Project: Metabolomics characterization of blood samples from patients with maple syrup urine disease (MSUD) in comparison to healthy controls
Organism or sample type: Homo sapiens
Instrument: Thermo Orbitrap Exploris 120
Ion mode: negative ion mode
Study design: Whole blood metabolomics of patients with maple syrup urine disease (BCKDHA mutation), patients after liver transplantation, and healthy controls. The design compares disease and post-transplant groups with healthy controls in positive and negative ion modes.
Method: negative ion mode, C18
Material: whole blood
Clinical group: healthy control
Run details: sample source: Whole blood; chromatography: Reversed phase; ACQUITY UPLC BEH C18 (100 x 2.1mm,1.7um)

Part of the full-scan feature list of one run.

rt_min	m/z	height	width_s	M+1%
2.81	171.066	5.0e4	2	-
2.81	512.245	4.6e4	3	-
2.81	847.627	4.5e5	19	-
2.81	771.501	1.8e5	7	-
2.81	381.241	1.7e5	4	-
2.81	79.614	1.7e5	12	-
2.81	747.501	1.6e5	7	-
2.81	493.354	1.2e5	3	-
2.81	743.598	1.1e5	5	69
2.81	875.585	9.1e4	6	-
2.81	872.566	8.5e4	7	-
2.81	555.442	6.5e4	13	-
2.81	856.534	6.2e4	2	-
2.81	123.019	5.5e4	4	-
2.82	403.305	2.0e5	4	-
2.82	784.512	8.9e4	10	-
2.82	335.296	8.6e4	5	-
2.82	840.504	6.5e4	9	-
2.82	79.018	6.4e4	2	-
2.82	780.565	5.7e4	3	-
2.82	177.038	5.1e4	11	-
2.82	849.595	4.5e4	13	-
2.82	122.023	4.5e4	6	-
2.82	773.517	1.8e5	9	-
2.82	284.259	1.7e5	2	-
2.82	553.375	9.1e4	4	-
2.82	71.067	7.1e4	2	-
2.82	852.612	6.9e4	10	-
2.82	817.541	6.6e4	14	-
2.82	641.573	5.8e4	3	-
2.82	147.047	5.5e4	6	-
2.82	417.322	4.4e5	4	38
2.82	796.514	3.7e5	13	48
2.82	283.277	3.6e5	1	-
2.82	847.583	2.1e5	14	-
2.82	118.036	6.2e4	13	-
2.82	795.501	4.8e4	3	-
2.83	283.275	7.8e5	3	-
2.83	202.038	2.3e5	21	-
2.83	303.233	6.2e4	5	-
2.83	115.040	5.5e4	21	-
2.83	215.093	4.9e4	2	-
2.83	68.996	4.8e4	13	-
2.83	866.592	4.3e5	9	65
2.83	846.550	1.2e5	6	-
2.83	770.570	8.5e4	13	-
2.83	387.296	6.7e4	4	-
2.83	858.551	5.5e4	1	-
2.84	491.320	9.3e4	5	-
2.84	383.317	7.8e4	4	-
2.84	610.409	7.7e4	5	-
2.84	828.567	2.0e5	8	32
2.84	802.487	1.1e5	5	-
2.85	718.530	4.3e5	12	-
2.85	735.566	7.3e4	3	-
2.85	173.082	6.2e4	16	-
2.85	814.524	5.0e5	8	45
2.85	311.296	4.9e5	11	26
2.85	852.576	1.5e5	8	50
2.85	922.579	1.0e5	9	82
2.85	93.509	6.4e4	7	-
2.85	82.505	6.3e4	18	-
2.85	288.995	6.2e4	4	-
2.85	219.029	5.2e4	7	-
2.86	93.398	1.4e5	7	-
2.86	888.559	8.6e4	6	-
2.86	866.518	8.4e4	9	-
2.86	818.520	8.4e4	8	-
2.86	744.483	6.7e4	6	-
2.86	411.384	1.4e5	3	-
2.86	908.563	9.2e4	6	-
2.86	412.388	7.0e4	2	-
2.86	165.041	6.6e4	2	-
2.86	98.395	4.9e4	6	-
2.86	105.017	5.9e5	16	-
2.87	505.333	2.1e5	11	43
2.87	844.555	8.8e4	5	-
2.87	519.348	5.9e5	7	40
2.87	120.032	4.9e5	3	-
2.87	325.311	1.5e5	11	-
2.87	697.481	1.2e5	16	65
2.87	675.187	6.0e4	6	-
2.88	415.322	6.6e4	5	-
2.88	561.380	1.5e5	4	42
2.88	558.461	1.1e5	12	-
2.88	238.969	4.7e4	6	-
2.89	127.001	7.5e5	2	-
2.89	842.555	1.2e5	8	-
2.89	280.236	6.2e4	40	-
2.89	168.030	4.7e4	8	-
2.89	733.550	3.7e5	7	40
2.89	887.556	2.3e5	7	-
2.89	543.442	5.0e4	14	-
2.90	557.458	2.5e5	13	-
2.90	843.552	1.8e5	8	-
2.90	70.816	1.1e5	2	-
2.90	848.585	6.2e4	11	-
2.90	893.681	4.8e4	8	-
2.90	920.631	4.6e4	6	-
2.90	283.256	2.5e5	2	-
2.90	582.530	7.2e4	11	-
2.90	87.617	5.9e4	13	-
2.90	850.634	5.7e4	6	-
2.90	311.982	5.4e4	22	-
2.90	123.019	5.0e4	10	-
2.91	381.374	1.1e5	12	-
2.91	90.028	5.3e4	16	-
2.91	740.488	5.1e4	9	-
2.91	599.520	6.8e4	11	-
2.91	731.487	6.3e4	9	-
2.91	171.030	4.9e4	5	-
2.91	765.527	5.0e5	8	-
2.91	595.542	3.3e5	10	49
2.91	581.527	1.5e5	10	-
2.91	773.582	7.6e4	6	-
2.91	687.461	6.9e4	3	-
2.92	746.514	3.8e5	6	40
2.92	259.999	1.9e5	49	-
2.92	763.576	8.2e4	22	60
2.92	435.315	6.9e4	6	-
2.92	868.663	6.0e4	10	-
2.92	756.586	5.2e4	8	-
2.92	773.534	4.9e4	6	-
2.92	158.939	6.8e5	2	-
2.92	598.517	1.4e5	9	-
2.92	547.308	6.3e4	4	-
2.92	714.472	6.2e4	9	-
2.93	680.451	5.3e4	3	-
2.93	165.041	1.1e5	3	-
2.93	844.532	8.8e4	10	-
2.93	508.350	8.1e4	11	-
2.93	868.534	6.4e4	14	-
2.94	744.556	4.4e5	17	52
2.94	82.057	9.9e4	6	-
2.94	867.659	9.1e4	16	-
2.94	820.512	7.6e4	8	60
2.94	801.503	5.8e4	6	-
2.95	158.939	5.9e5	1	-
2.95	762.529	1.1e5	11	-
2.95	475.343	7.5e4	8	-
2.95	437.364	7.1e4	3	-
2.95	522.323	5.0e4	14	-
2.95	283.274	5.9e4	6	-
2.95	323.296	5.7e4	7	-
2.95	245.984	5.5e4	20	-
2.96	772.531	8.3e4	7	-
2.96	667.472	7.3e4	8	-
2.96	218.031	5.5e4	5	-
2.96	156.945	5.1e4	9	-
2.96	492.347	6.4e4	3	-
2.96	219.030	4.8e4	2	-
2.96	255.242	4.8e4	4	-
2.97	247.042	5.3e4	10	-
2.97	246.045	4.9e4	6	-
2.97	836.545	7.4e5	8	54
2.97	311.223	1.4e5	11	-
2.97	185.118	5.7e4	21	-
2.97	213.150	4.7e4	8	-
2.98	90.059	3.2e5	1	-
2.98	741.568	4.5e4	3	-
2.98	822.614	1.1e5	11	64
2.98	841.644	6.7e4	11	-
2.98	204.942	6.4e4	10	-
2.99	491.360	4.1e5	60	-
2.99	708.615	9.7e4	6	-
2.99	832.548	9.7e4	8	-
2.99	872.628	8.8e4	9	-
2.99	786.493	8.4e4	8	51
2.99	450.316	8.1e4	6	-
2.99	839.555	5.3e4	6	-
3.00	842.519	3.7e5	15	51
3.00	856.607	2.1e5	9	55
3.00	507.382	6.3e4	10	-
3.00	133.027	5.4e4	14	-
3.00	763.533	5.2e4	8	-
3.00	878.665	4.8e4	11	-
3.00	127.001	7.6e5	2	-
3.00	136.892	2.4e5	10	-
3.00	838.551	1.3e5	7	-
3.00	746.561	6.7e4	12	-
3.00	620.452	6.1e4	5	-
3.00	833.551	5.8e4	9	-
3.00	821.605	5.2e4	6	-
3.00	119.024	4.7e4	19	-
3.00	709.618	4.6e4	2	-
3.01	870.623	5.8e5	10	-
3.01	90.059	5.7e5	6	-
3.01	90.171	2.4e5	6	-
3.01	83.394	2.1e5	11	-
3.01	161.914	1.4e5	8	-
3.01	848.485	9.4e4	6	56
3.01	577.484	7.7e4	10	-
3.01	129.056	4.9e4	6	-
3.01	103.040	4.6e4	2	-
3.01	725.605	1.3e5	8	55
3.01	780.566	9.2e4	10	-
3.01	83.506	8.4e4	11	-
3.01	926.470	7.9e4	7	82
3.01	850.469	6.8e4	6	-
3.01	515.389	6.7e4	6	-
